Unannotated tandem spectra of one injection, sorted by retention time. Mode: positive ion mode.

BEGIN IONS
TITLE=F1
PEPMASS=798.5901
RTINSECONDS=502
391.283 100
798.594 22
149.023 22
279.157 9
167.034 8
261.148 5
408.309 4
184.073 4
781.531 3
113.132 3
390.029 2
END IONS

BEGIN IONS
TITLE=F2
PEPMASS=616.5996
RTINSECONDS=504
616.597 100
581.540 38
262.254 29
314.275 15
313.272 10
280.272 8
341.299 8
598.602 7
250.254 5
343.323 5
342.310 4
580.530 4
241.220 4
315.272 3
END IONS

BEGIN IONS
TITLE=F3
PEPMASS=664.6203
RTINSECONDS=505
646.612 100
629.545 34
262.254 31
628.596 31
341.302 25
552.329 20
616.597 14
628.621 12
647.567 7
495.264 7
337.274 7
365.309 7
629.590 6
280.276 5
END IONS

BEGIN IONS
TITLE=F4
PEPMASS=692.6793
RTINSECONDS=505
59.063 100
616.607 25
414.263 15
616.582 14
262.247 9
657.546 5
END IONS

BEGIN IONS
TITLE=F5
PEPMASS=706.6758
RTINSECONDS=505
706.681 100
184.074 17
59.062 15
630.609 11
689.506 7
149.024 3
299.261 1
END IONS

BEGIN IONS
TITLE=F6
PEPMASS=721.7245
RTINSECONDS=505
580.538 100
88.113 41
59.064 23
616.590 23
264.266 23
622.619 19
630.618 16
604.597 15
370.349 13
634.631 12
598.593 11
321.219 11
634.609 10
184.075 6
END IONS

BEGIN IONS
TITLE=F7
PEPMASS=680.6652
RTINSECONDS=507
680.662 100
663.447 42
59.063 16
607.389 12
495.265 9
551.325 8
604.601 4
662.648 3
662.618 2
264.266 1
622.605 1
678.482 1
678.531 1
603.527 1
END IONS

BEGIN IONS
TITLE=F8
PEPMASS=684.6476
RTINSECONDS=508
684.641 100
666.637 28
648.617 24
666.659 12
282.278 5
429.084 5
368.396 5
280.264 5
316.284 4
682.453 3
359.029 3
630.611 3
298.272 2
88.117 2
END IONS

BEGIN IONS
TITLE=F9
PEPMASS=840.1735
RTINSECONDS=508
780.618 100
656.628 56
821.692 22
184.074 8
822.637 5
449.330 4
264.263 3
146.988 3
230.248 3
END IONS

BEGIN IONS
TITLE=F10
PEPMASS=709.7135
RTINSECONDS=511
709.719 100
88.113 45
604.594 19
670.615 11
264.265 11
622.613 11
630.620 7
604.618 6
664.440 3
692.503 2
670.595 2
622.595 2
574.594 2
282.275 1
END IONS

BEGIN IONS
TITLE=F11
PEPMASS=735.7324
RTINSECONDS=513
735.732 100
88.114 46
630.617 33
184.074 7
264.268 6
339.291 6
282.281 5
437.331 5
648.648 4
447.336 4
648.623 4
701.535 4
465.332 3
718.533 3
END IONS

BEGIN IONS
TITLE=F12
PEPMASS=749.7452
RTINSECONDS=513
102.128 100
749.736 87
749.754 77
731.637 76
696.534 62
632.626 47
430.328 39
264.266 36
689.620 33
709.856 25
660.530 24
630.632 24
69.048 16
631.614 8
END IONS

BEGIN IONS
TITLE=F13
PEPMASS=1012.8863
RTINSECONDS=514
604.598 100
622.613 43
1012.895 6
952.639 5
586.588 5
731.499 4
264.270 3
236.238 3
670.605 2
952.656 2
END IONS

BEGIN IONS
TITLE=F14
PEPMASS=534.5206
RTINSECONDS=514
517.416 100
264.265 47
331.207 39
534.513 30
252.270 21
415.066 16
143.116 16
516.515 12
409.086 11
145.012 10
144.019 10
143.019 10
145.018 6
88.113 3
END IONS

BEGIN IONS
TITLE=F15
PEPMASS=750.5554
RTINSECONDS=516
750.561 100
88.114 12
630.619 7
343.163 2
102.127 2
360.181 2
361.272 2
343.146 2
163.074 1
635.546 1
343.156 1
END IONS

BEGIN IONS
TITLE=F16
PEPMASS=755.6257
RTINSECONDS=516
755.630 100
670.619 39
365.137 22
670.594 16
59.062 7
184.075 7
693.595 7
552.511 5
370.344 4
695.523 3
658.521 3
693.627 3
369.339 2
697.592 2
END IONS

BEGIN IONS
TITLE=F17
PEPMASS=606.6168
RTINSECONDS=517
606.612 100
588.607 33
266.283 27
340.356 9
284.294 6
604.658 2
268.300 1
END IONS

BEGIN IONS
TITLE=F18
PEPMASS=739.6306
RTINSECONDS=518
739.626 100
370.355 45
282.278 41
369.350 23
722.511 6
59.063 5
413.267 5
165.089 4
166.092 4
233.220 4
161.135 4
712.564 3
704.578 3
670.643 3
END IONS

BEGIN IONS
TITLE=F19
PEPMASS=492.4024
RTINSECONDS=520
102.129 100
363.169 19
475.292 18
419.232 8
429.116 4
101.076 2
END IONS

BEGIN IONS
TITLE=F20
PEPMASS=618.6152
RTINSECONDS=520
618.612 100
264.268 26
278.283 18
600.607 11
588.609 6
282.280 4
252.269 4
296.294 3
266.282 1
228.267 1
250.255 1
211.202 1
600.579 1
END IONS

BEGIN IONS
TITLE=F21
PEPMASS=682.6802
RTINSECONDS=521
682.683 100
665.463 31
619.621 29
59.063 13
497.264 6
184.076 6
672.617 6
264.262 5
665.423 5
647.576 5
609.382 5
637.632 4
496.272 4
553.333 4
END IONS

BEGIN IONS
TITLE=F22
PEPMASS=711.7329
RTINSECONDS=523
711.732 100
88.114 72
648.627 63
694.543 40
624.618 29
264.272 29
618.616 23
282.281 21
606.608 19
684.599 18
709.431 13
620.625 13
59.064 12
414.307 10
END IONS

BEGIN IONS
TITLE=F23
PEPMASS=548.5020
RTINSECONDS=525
475.407 100
548.497 53
149.060 49
419.341 46
531.477 42
107.052 40
531.407 33
167.070 30
468.389 22
163.108 20
489.269 17
END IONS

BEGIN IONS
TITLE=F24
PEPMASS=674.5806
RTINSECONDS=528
674.583 100
656.654 12
561.058 11
656.630 6
389.305 5
288.261 4
177.116 1
END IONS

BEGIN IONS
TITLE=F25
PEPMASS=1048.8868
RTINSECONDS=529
658.609 100
1048.899 23
1031.821 10
656.571 10
658.672 8
413.272 8
184.070 7
658.549 7
672.618 4
657.644 4
296.295 4
953.544 3
657.660 3
END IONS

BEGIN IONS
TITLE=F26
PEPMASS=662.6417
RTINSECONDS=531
644.630 100
662.637 59
262.253 37
626.622 10
280.263 6
429.372 4
250.252 4
264.268 3
276.269 3
290.285 2
END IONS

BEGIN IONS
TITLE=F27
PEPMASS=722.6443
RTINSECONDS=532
705.497 100
579.358 10
722.641 7
453.220 3
369.350 3
635.533 2
END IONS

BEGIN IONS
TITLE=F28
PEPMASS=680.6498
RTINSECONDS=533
663.450 100
607.388 32
551.327 18
495.264 15
662.648 12
662.631 8
644.635 5
645.581 5
439.200 4
381.337 3
680.654 3
264.266 3
339.283 3
632.632 2
END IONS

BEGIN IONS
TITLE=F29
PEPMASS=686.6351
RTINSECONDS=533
686.634 100
391.291 8
343.017 5
635.370 3
282.056 2
88.113 2
651.604 2
423.373 1
355.069 1
341.025 1
149.017 1
END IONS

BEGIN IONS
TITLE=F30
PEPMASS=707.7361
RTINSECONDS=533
707.734 100
88.114 28
620.646 21
672.564 19
672.607 19
648.530 14
581.359 13
644.613 12
644.633 12
639.650 12
443.356 8
690.598 7
429.372 6
626.605 5
END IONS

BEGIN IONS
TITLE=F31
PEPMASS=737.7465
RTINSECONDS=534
737.745 100
88.113 35
632.631 25
650.639 8
264.268 4
702.585 3
614.618 2
579.528 2
720.512 2
638.644 2
720.592 2
719.622 1
59.063 1
282.277 1
END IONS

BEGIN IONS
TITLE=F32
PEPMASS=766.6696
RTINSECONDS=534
766.678 100
184.070 72
88.113 63
749.517 35
706.580 23
59.069 13
718.551 11
581.538 10
END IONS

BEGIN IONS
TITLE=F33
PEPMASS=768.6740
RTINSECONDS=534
119.028 100
768.682 78
184.070 62
627.523 60
579.531 43
708.578 43
310.315 25
633.633 20
265.272 20
633.611 15
88.111 9
467.379 7
118.086 4
89.116 4
END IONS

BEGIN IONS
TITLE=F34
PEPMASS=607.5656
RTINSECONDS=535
413.263 100
END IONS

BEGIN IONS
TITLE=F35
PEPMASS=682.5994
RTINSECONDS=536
385.348 100
682.604 78
383.316 27
664.654 23
307.264 22
409.333 20
665.450 19
577.509 19
367.335 14
646.651 9
609.388 8
577.544 5
283.255 5
135.117 4
END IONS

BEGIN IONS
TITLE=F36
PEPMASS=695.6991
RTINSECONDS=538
632.628 100
580.535 95
264.268 37
650.638 28
614.626 12
660.588 10
695.705 7
282.278 6
252.266 6
633.641 5
602.611 4
660.618 4
88.113 4
678.492 4
END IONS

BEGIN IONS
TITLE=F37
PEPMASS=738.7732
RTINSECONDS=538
88.113 100
633.632 72
651.648 30
264.267 18
89.116 13
632.623 11
672.623 8
721.515 8
265.271 8
656.641 5
615.618 5
650.638 5
632.650 3
282.283 3
END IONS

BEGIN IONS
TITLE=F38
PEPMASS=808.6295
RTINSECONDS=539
748.606 100
184.072 11
432.345 10
749.490 9
450.358 8
746.551 4
625.512 2
END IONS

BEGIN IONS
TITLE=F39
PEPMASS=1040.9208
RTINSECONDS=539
632.630 100
650.640 47
264.267 7
614.622 7
1040.923 2
END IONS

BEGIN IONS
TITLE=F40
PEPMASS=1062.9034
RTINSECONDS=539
672.620 100
1062.891 50
413.264 11
1045.832 10
638.560 2
END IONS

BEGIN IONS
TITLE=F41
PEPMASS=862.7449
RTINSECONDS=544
862.735 100
827.712 82
549.486 25
573.487 18
575.499 16
809.676 13
577.506 13
565.484 12
563.465 11
761.589 11
802.560 10
601.505 9
545.457 9
589.479 9
END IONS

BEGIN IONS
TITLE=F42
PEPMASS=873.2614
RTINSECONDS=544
873.262 100
855.706 15
184.072 13
785.566 6
785.619 5
599.516 5
59.064 5
686.659 4
813.618 3
768.631 3
855.666 3
785.595 3
575.454 1
268.983 1
END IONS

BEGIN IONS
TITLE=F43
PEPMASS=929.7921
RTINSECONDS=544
929.785 100
870.652 3
59.063 2
576.507 2
894.625 2
864.597 2
823.575 1
594.276 1
912.721 1
878.718 1
575.497 1
869.592 1
687.638 1
602.533 1
END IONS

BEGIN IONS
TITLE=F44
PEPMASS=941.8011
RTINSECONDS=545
941.792 100
184.073 16
906.761 4
685.560 3
854.688 2
854.708 1
753.605 1
923.745 1
905.730 1
429.370 1
883.730 1
924.677 1
657.544 1
649.527 1
END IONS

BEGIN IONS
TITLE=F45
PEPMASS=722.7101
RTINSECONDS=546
722.709 100
369.350 21
59.063 13
704.688 3
646.648 2
704.613 2
88.115 2
671.579 2
303.228 1
705.501 1
671.556 1
664.650 1
423.357 1
479.409 1
END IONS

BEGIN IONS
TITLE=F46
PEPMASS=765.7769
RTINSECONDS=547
765.775 100
102.129 48
580.534 11
646.652 6
447.320 5
465.334 5
88.114 4
647.645 2
652.652 2
678.680 2
648.656 2
278.284 2
664.672 2
634.657 1
END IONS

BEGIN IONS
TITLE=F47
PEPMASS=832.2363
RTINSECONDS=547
832.240 100
355.069 25
600.499 9
281.050 9
429.082 5
341.022 5
184.073 4
221.084 3
415.036 3
299.066 3
599.507 2
313.115 2
520.449 2
503.111 2
END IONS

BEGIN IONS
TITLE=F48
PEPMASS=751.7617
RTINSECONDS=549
751.759 100
88.113 40
646.646 26
664.665 11
710.393 5
734.531 4
264.269 4
628.655 3
652.647 3
634.651 2
734.611 1
433.339 1
278.296 1
749.336 1
END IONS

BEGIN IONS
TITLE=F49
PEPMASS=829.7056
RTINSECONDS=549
829.697 100
184.074 13
565.413 5
811.761 4
686.637 4
605.456 3
600.498 3
602.520 3
600.517 2
419.362 2
742.662 1
599.511 1
565.439 1
301.136 1
END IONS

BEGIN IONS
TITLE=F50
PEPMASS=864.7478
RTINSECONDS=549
829.704 100
573.482 56
864.755 35
549.492 34
601.523 32
829.740 26
566.489 13
565.478 13
551.510 13
547.469 12
565.423 11
575.483 9
577.524 9
575.515 8
END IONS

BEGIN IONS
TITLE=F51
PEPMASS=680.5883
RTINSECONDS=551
663.451 100
607.387 35
369.349 27
495.266 26
551.323 24
680.595 19
662.652 6
645.581 5
439.203 5
367.338 4
661.666 4
644.657 3
147.116 3
END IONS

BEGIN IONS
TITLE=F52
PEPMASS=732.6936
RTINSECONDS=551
732.691 100
184.073 30
370.355 28
697.587 23
88.113 21
371.356 17
369.351 16
646.651 15
664.654 6
435.378 5
264.269 4
205.184 3
185.074 3
371.400 3
END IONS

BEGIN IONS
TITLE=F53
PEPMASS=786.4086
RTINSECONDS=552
786.410 100
184.071 32
491.400 4
784.089 3
489.388 3
599.506 2
562.488 2
489.411 2
463.364 2
END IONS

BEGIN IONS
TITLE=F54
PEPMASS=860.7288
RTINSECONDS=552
860.737 100
759.574 26
843.714 26
587.469 22
549.490 15
843.678 15
561.445 14
184.075 13
575.494 12
397.385 9
575.518 9
563.467 9
589.482 8
801.546 6
END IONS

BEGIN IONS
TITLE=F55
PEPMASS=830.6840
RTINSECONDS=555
830.692 100
601.512 25
519.452 17
813.654 13
184.073 11
599.501 9
521.448 8
599.522 6
771.486 5
795.595 5
547.475 5
521.473 4
339.301 4
647.502 3
END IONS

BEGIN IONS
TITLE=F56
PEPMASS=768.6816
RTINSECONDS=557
768.675 100
184.073 19
627.531 13
88.113 13
102.129 6
341.307 4
104.077 1
103.091 1
340.321 1
END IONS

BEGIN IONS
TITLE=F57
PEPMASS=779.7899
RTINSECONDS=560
744.619 100
779.796 45
762.628 31
102.128 18
490.316 16
474.335 15
237.045 15
492.342 12
473.322 12
761.651 9
221.044 8
432.358 7
369.351 6
491.334 5
END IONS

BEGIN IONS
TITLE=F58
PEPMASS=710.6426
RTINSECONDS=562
710.640 100
551.498 28
369.347 19
437.364 18
523.474 6
647.566 5
692.651 3
675.609 3
395.368 3
426.391 3
325.311 3
692.697 3
669.227 2
577.499 2
END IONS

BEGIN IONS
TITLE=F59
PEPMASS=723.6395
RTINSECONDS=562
723.633 100
59.062 13
88.114 2
663.450 2
706.610 2
660.656 2
688.617 1
688.637 1
706.659 1
636.650 1
607.388 1
340.290 1
664.458 1
137.132 1
END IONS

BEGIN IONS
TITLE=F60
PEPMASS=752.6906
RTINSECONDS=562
752.684 100
88.113 32
392.289 8
734.614 6
611.546 6
368.294 6
361.267 3
718.604 2
692.275 2
245.119 1
693.611 1
165.088 1
361.293 1
END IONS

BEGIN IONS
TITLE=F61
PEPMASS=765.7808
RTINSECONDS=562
765.773 100
88.114 21
580.542 16
660.664 14
689.585 12
548.457 9
102.127 9
579.527 7
521.443 6
369.341 6
678.692 5
578.530 5
580.519 5
466.395 5
END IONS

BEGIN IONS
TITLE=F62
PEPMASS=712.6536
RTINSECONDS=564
712.645 100
481.425 14
369.340 13
467.409 11
495.430 9
439.374 7
495.445 7
453.384 3
88.114 3
425.376 2
509.465 1
439.402 1
412.368 1
369.367 1
END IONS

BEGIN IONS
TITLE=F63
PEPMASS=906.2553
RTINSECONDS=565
906.253 100
429.087 16
355.069 13
341.015 4
281.050 4
221.083 3
295.102 2
589.484 2
415.033 2
299.071 1
359.022 1
400.977 1
503.103 1
889.258 1
END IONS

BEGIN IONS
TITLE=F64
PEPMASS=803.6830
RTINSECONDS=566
413.265 100
803.681 27
785.582 9
785.726 4
785.761 4
184.074 3
59.065 3
784.747 3
301.140 3
502.503 2
769.558 2
END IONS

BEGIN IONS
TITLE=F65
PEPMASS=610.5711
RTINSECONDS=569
309.278 100
337.307 92
610.575 57
355.070 25
268.986 16
221.078 14
490.259 8
489.044 8
415.038 7
337.344 7
281.049 6
575.489 3
575.510 3
557.442 3
END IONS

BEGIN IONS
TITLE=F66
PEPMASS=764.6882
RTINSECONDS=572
764.681 100
493.421 23
102.128 20
547.473 16
521.447 13
579.538 13
465.393 13
519.431 9
575.499 6
467.410 4
325.304 4
704.545 3
577.497 3
491.402 2
END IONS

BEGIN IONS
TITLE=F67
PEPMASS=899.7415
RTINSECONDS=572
899.746 100
812.607 43
184.073 9
839.528 8
882.712 7
869.680 5
786.395 5
603.524 4
102.133 4
869.653 3
869.745 3
812.647 2
END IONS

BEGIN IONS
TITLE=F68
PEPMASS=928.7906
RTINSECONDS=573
911.782 100
615.495 93
849.528 84
88.113 77
617.514 72
863.572 68
817.505 66
629.469 65
893.628 56
184.073 54
877.585 51
538.396 40
611.271 36
911.630 35
END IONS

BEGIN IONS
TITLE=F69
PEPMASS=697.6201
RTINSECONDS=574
697.617 100
582.535 12
59.063 9
653.291 8
327.308 6
369.348 5
436.804 3
188.160 3
399.363 2
293.208 1
END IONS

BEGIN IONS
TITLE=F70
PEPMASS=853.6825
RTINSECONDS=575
853.693 100
836.678 10
819.638 7
184.073 6
596.460 5
598.498 4
445.384 3
835.581 3
818.748 3
809.583 2
766.548 2
426.672 2
586.497 2
556.449 2
END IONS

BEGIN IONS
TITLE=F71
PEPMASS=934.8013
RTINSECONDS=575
623.500 100
625.516 35
917.720 29
613.484 13
337.274 6
621.486 6
339.289 5
615.495 5
637.486 4
899.707 4
647.502 3
END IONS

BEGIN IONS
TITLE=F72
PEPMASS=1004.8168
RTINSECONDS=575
1004.829 100
846.664 10
88.113 6
919.754 6
576.505 3
88.123 1
END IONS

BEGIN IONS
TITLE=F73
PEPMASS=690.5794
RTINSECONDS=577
690.580 100
369.354 53
673.543 52
370.350 34
575.510 32
321.239 30
673.521 25
191.109 16
673.488 13
395.293 9
185.098 8
184.069 8
177.091 8
322.239 5
END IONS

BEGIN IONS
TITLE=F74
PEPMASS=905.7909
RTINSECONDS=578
905.785 100
888.777 6
845.597 5
845.635 5
606.512 4
59.063 4
575.517 3
605.509 3
88.114 3
632.535 2
614.483 2
573.485 2
102.131 2
551.495 1
END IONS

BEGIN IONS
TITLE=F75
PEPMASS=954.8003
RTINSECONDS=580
954.789 100
655.507 17
603.526 14
796.646 9
937.751 8
919.769 7
795.632 6
184.074 5
901.646 5
655.466 4
883.786 3
591.516 3
872.688 2
88.114 2
END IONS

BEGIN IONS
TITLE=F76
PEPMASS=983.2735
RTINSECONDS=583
983.270 100
965.730 39
291.234 5
356.062 5
897.673 5
504.100 5
503.091 5
655.514 5
431.101 3
430.094 3
965.827 3
222.075 3
356.078 3
432.075 3
END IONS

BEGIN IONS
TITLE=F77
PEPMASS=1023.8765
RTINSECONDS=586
1023.875 100
184.072 14
767.643 3
941.699 2
769.645 2
1020.584 1
847.646 1
661.458 1
847.677 1
741.612 1
741.652 1
739.582 1
367.205 1
941.734 1
END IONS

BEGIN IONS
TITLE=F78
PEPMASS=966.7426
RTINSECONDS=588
429.369 100
430.374 83
575.500 82
621.474 69
647.501 17
577.514 16
645.486 16
949.702 13
949.760 11
671.499 10
603.529 10
693.539 10
573.656 9
949.812 7
END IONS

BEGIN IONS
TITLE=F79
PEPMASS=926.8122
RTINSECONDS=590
926.807 100
102.128 26
909.699 7
430.376 7
571.471 5
431.378 4
429.372 4
599.506 3
597.488 3
573.486 3
601.509 1
839.625 1
909.819 1
908.828 1
END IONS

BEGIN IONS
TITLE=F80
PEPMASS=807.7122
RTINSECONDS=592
807.713 100
184.073 12
59.063 10
578.506 6
507.436 5
772.657 3
790.648 3
747.536 3
710.334 2
577.502 2
606.535 2
550.481 1
509.453 1
772.634 1
END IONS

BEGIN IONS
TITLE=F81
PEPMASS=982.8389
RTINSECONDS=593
982.834 100
900.707 18
965.729 15
88.113 9
657.500 1
965.781 1
924.697 1
899.695 1
897.677 1
291.240 1
924.725 1
102.129 1
950.771 1
292.232 1
END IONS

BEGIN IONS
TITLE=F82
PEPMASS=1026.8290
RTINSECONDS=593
1026.832 100
429.370 78
445.365 21
430.380 6
88.112 6
446.369 5
184.072 4
517.477 3
417.357 2
403.351 2
447.382 2
END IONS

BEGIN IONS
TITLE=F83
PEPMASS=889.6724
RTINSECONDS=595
602.517 100
889.664 76
601.516 57
604.537 25
88.114 20
603.533 15
576.504 15
872.725 8
575.509 7
577.524 6
578.539 5
590.478 4
573.483 4
339.291 4
END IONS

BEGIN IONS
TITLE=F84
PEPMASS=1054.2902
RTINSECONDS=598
1054.291 100
184.073 29
355.069 15
429.084 7
503.107 6
185.075 5
281.051 4
796.676 3
1037.254 3
341.021 3
221.084 3
638.494 3
797.674 2
186.075 2
END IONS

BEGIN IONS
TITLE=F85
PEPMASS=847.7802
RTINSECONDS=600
549.477 100
550.480 77
830.715 65
548.473 63
602.511 57
601.508 56
547.465 29
575.495 29
576.493 29
600.505 26
574.484 21
573.480 18
551.493 18
552.493 11
END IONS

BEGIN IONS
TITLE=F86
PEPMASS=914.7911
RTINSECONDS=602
603.533 100
914.781 49
897.752 22
601.519 9
615.497 8
88.113 4
END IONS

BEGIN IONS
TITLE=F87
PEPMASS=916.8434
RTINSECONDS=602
605.539 100
604.536 91
603.529 43
899.756 36
617.505 7
602.522 6
88.114 6
616.498 5
601.515 2
615.498 2
END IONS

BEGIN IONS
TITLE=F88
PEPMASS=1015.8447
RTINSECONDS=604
1015.843 100
955.681 50
88.112 16
971.676 12
875.696 11
599.494 4
998.641 4
955.621 4
870.748 4
575.503 3
998.716 2
200.237 2
717.376 1
600.498 1
END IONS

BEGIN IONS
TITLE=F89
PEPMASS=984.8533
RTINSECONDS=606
984.857 100
902.728 43
88.112 7
102.126 4
103.134 3
967.813 3
916.645 3
926.720 2
901.753 2
622.480 2
132.138 1
925.661 1
END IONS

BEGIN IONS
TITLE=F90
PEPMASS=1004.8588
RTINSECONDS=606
1004.853 100
102.128 39
1001.635 2
944.677 1
60.083 1
600.493 1
END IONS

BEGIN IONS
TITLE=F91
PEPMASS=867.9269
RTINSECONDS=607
579.519 100
578.518 68
580.535 64
552.503 35
88.114 33
608.574 20
547.484 18
580.503 17
577.504 16
559.463 15
535.478 15
577.531 13
849.742 13
593.495 12
END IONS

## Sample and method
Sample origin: Homo sapiens
Clinical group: metabolic syndrome
Time: visit 3
Material: plasma
Study: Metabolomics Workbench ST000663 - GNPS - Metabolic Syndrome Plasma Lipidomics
